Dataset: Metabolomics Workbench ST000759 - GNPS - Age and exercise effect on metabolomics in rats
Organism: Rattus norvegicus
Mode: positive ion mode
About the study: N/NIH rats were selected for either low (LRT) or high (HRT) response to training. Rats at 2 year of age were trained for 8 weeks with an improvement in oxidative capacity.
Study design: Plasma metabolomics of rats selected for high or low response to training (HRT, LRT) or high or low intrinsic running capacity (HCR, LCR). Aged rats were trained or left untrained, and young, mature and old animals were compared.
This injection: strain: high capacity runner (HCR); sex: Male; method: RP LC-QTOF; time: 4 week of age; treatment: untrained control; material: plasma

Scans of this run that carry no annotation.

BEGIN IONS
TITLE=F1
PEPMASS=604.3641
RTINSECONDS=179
74.0980 22
88.1138 2
119.0875 2
213.1171 1
263.1278 1
386.1584 1
397.1941 1
411.1789 4
435.1579 1
436.1743 2
440.2235 5
484.1983 4
487.2893 4
531.2667 19
544.1233 3
546.3264 2
546.3555 1
586.4387 5
587.3244 8
587.3450 5
604.3608 100
END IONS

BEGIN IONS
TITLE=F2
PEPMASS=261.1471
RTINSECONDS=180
54.9895 6
59.0668 6
83.0020 8
96.9549 4
98.9745 100
99.9804 29
140.0040 30
140.9696 25
141.0040 15
141.0364 60
143.0524 23
159.0326 29
160.0396 35
174.1109 17
177.0650 11
178.0581 28
201.0776 30
201.0969 12
201.1026 27
END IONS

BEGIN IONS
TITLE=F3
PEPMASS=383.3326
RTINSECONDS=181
100.1126 2
309.2095 4
323.2262 100
341.2407 3
383.3346 60
END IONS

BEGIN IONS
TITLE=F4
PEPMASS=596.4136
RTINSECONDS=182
123.0431 12
219.0633 3
279.2302 3
305.2419 3
403.3577 100
425.3445 2
427.3464 2
427.3603 7
479.3484 3
497.3651 3
525.3573 2
525.4760 7
536.2915 4
543.3689 17
543.4788 9
561.4879 41
579.3929 14
579.4938 8
579.5148 3
596.4172 70
END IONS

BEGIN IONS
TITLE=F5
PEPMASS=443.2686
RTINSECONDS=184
309.2100 13
323.2271 100
341.2393 2
383.2510 15
383.2800 7
443.2682 11
END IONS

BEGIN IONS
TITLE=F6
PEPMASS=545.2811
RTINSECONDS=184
119.0881 9
183.0328 4
183.0471 13
184.0698 12
229.0081 30
379.1118 8
381.2804 20
423.1255 7
425.2177 27
425.3284 11
435.1671 100
441.1188 15
465.2393 5
485.1015 13
485.1205 34
485.1948 5
485.2175 17
485.2729 8
487.2193 7
503.2424 5
527.4902 11
545.2812 74
END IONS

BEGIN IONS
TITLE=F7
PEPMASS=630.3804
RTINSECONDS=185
83.0863 1
100.1130 12
119.0850 8
133.0660 1
243.1048 1
263.1260 2
307.1128 1
346.0179 2
397.1995 4
397.2196 2
411.1894 2
453.3806 1
510.2096 3
531.2752 42
613.3511 2
630.3815 100
END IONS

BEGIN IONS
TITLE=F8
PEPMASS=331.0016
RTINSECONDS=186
55.0565 7
91.0557 41
92.0560 12
92.0643 2
98.9840 100
149.0231 65
150.0242 25
174.9882 13
176.9855 26
176.9981 16
206.0786 3
206.0918 10
211.0623 11
239.0679 8
252.9963 22
254.9973 23
271.2587 8
271.2843 8
314.1486 55
314.1635 13
330.9993 47
END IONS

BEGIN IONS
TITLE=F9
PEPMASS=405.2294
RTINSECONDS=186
59.0624 1
69.0722 1
84.0785 1
149.0246 1
195.1238 1
233.1473 1
253.2545 1
311.1474 1
322.2226 2
327.2802 1
327.2882 2
342.3253 1
345.2197 12
345.3056 3
363.2220 1
387.2779 1
387.3265 1
405.2271 100
END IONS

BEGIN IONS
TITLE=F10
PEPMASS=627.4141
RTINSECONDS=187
59.0626 18
203.1371 4
219.1726 100
434.3995 4
567.2047 5
567.2214 2
567.2577 7
567.3105 7
568.3683 12
END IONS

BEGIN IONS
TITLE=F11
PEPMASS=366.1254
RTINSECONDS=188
84.0839 7
88.1128 20
127.0885 6
139.0200 18
181.0816 3
223.1139 15
237.1388 15
271.9687 8
279.0892 100
282.1290 17
283.1932 13
331.9471 23
349.3076 19
366.1218 54
END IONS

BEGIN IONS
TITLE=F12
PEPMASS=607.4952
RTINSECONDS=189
323.2258 100
607.4982 82
END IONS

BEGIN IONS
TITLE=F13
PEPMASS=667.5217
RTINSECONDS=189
309.2102 17
323.2259 25
341.2343 1
367.2849 1
383.2449 3
415.2777 1
607.4969 25
649.5182 1
667.5184 100
END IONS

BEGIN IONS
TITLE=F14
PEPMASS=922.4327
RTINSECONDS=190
521.1396 4
594.1663 10
638.1597 72
656.1728 4
922.4339 100
END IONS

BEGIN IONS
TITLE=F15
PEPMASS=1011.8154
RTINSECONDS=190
309.2099 5
635.4985 2
653.5040 3
667.5200 87
727.5399 14
1011.8151 100
END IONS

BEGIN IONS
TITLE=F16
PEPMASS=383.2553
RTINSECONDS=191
323.2265 100
383.2556 59
END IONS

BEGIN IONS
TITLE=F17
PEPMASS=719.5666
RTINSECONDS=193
184.0737 3
307.2495 1
325.2601 1
329.1544 1
329.2428 7
335.1281 1
335.2445 1
353.2475 1
375.2107 1
413.2679 29
428.2805 3
446.2910 4
616.1960 1
659.2891 20
659.4346 1
659.5414 1
675.4918 4
677.2977 2
684.5064 1
702.4581 1
702.5338 5
719.5576 100
END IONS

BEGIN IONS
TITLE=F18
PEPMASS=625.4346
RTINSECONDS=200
223.0565 1
256.2983 2
271.2009 3
279.2330 2
413.2627 2
509.1811 6
521.2022 6
521.2343 2
526.3992 2
562.5092 2
565.1848 3
565.2509 23
565.2798 1
565.3414 3
565.3647 5
565.4186 3
590.4747 2
607.4163 1
607.4758 6
607.4941 2
608.4839 3
625.4343 100
END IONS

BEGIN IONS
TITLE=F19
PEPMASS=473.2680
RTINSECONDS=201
59.0621 7
301.1459 6
334.8643 3
352.8671 3
353.2362 8
413.2670 100
413.3019 3
413.3357 2
414.2742 3
415.2771 9
473.2623 50
END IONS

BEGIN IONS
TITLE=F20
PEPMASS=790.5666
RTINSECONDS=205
177.0907 1
184.0730 11
754.5449 1
772.5502 15
790.5605 100
END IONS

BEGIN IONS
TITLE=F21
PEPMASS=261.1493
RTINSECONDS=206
82.9988 12
88.1139 16
98.9774 100
99.9822 33
139.9976 57
141.0065 10
141.0397 92
160.0497 44
201.0625 19
201.1090 50
244.1403 14
END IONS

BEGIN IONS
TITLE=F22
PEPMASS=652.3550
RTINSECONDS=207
88.1131 18
175.1340 1
262.1113 2
367.2779 3
414.2757 2
537.4910 2
592.2006 1
592.2306 2
616.1820 4
652.3546 100
END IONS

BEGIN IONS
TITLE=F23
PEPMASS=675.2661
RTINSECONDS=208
285.1332 5
498.1526 7
550.0189 2
555.1450 4
555.1697 3
556.1447 6
557.1554 2
558.1609 5
571.1730 12
587.2298 3
614.1757 9
614.2028 11
615.1869 100
616.1785 52
617.1649 4
617.1809 19
617.2064 10
619.3164 5
639.2103 2
END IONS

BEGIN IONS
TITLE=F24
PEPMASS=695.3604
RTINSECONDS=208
59.0614 5
59.0734 4
413.2766 9
580.5348 100
635.1717 8
635.2021 11
650.1368 11
END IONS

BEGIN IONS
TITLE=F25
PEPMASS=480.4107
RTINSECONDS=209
88.1126 100
89.1160 33
90.1188 4
463.4005 14
END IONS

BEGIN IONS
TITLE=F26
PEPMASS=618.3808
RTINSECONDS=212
88.1129 23
228.2674 1
500.1606 1
506.1921 1
531.2704 1
545.1641 1
558.1650 1
559.1658 6
618.3798 100
END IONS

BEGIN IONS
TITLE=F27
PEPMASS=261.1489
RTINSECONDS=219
88.1134 11
96.9956 10
98.9766 100
99.9795 27
137.0287 7
140.0003 31
140.9664 15
140.9816 9
141.0033 43
141.0389 57
148.0824 10
149.1009 10
156.1044 10
159.0383 21
159.9997 22
160.0334 17
201.0286 17
201.0638 14
201.0981 14
201.1149 9
219.1173 12
244.1456 18
END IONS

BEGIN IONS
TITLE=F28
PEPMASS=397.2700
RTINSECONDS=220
83.0837 5
84.0795 4
88.1139 14
100.1129 39
102.1293 3
123.0832 3
155.0301 23
173.0441 28
181.1282 6
216.9453 7
256.9648 15
276.9423 7
285.1674 33
296.1628 5
298.3132 4
316.3020 21
323.2216 30
336.9474 3
337.0094 7
337.2401 100
338.9711 5
379.2955 3
END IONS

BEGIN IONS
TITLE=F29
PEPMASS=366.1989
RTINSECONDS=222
84.0795 3
88.1129 38
139.0183 2
181.0579 4
201.0474 7
223.1049 4
265.1273 5
279.0927 100
280.9696 3
282.1831 3
283.1764 4
306.1353 3
306.1761 3
324.1935 3
331.2825 3
349.2995 8
366.1970 26
END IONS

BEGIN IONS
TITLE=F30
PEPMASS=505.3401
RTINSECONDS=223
59.0625 58
88.1155 32
114.0638 17
114.0707 9
114.0917 13
115.0868 100
133.0671 33
134.0667 9
149.0224 33
155.0287 25
261.9627 13
261.9787 13
262.9688 33
337.2110 15
392.2830 32
445.1530 34
447.3833 77
462.2738 44
462.2859 35
463.2560 9
463.2892 81
488.2815 18
END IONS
